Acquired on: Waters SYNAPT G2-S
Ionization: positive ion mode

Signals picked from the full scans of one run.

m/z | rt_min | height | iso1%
301.283 | 2.25 | 1.9e2 | -
373.317 | 2.26 | 2.9e2 | -
194.116 | 2.26 | 2.8e2 | -
171.112 | 2.27 | 2.5e2 | -
157.974 | 2.27 | 1.4e2 | -
205.161 | 2.27 | 1.3e2 | -
331.212 | 2.28 | 2.8e2 | -
244.644 | 2.28 | 1.5e2 | -
59.061 | 2.29 | 1.9e2 | -
448.258 | 2.29 | 2.2e2 | -
477.263 | 2.30 | 1.9e2 | -
143.020 | 2.31 | 1.8e2 | -
256.964 | 2.31 | 2.0e2 | -
279.094 | 2.32 | 2.7e2 | -
139.122 | 2.32 | 3.0e2 | -
446.270 | 2.32 | 2.9e2 | -
158.153 | 2.32 | 2.3e2 | -
129.102 | 2.33 | 1.8e2 | -
171.112 | 2.33 | 1.5e2 | -
150.113 | 2.33 | 1.8e2 | -
492.283 | 2.33 | 1.6e2 | -
171.149 | 2.36 | 2.8e2 | -
229.050 | 2.36 | 1.6e2 | -
279.093 | 2.38 | 2.1e2 | -
477.264 | 2.38 | 1.5e2 | -
205.162 | 2.39 | 2.3e2 | -
513.306 | 2.39 | 1.4e2 | -
331.212 | 2.40 | 2.3e2 | -
448.254 | 2.40 | 2.0e2 | -
199.181 | 2.40 | 1.7e2 | -
301.284 | 2.41 | 2.0e2 | -
125.107 | 2.41 | 1.7e2 | -
240.232 | 2.41 | 2.4e2 | -
492.281 | 2.42 | 2.7e2 | -
139.124 | 2.42 | 2.1e2 | -
205.161 | 2.43 | 1.5e2 | -
256.964 | 2.43 | 1.6e2 | -
199.177 | 2.44 | 1.7e2 | -
150.112 | 2.46 | 2.1e2 | -
129.102 | 2.47 | 2.4e2 | -
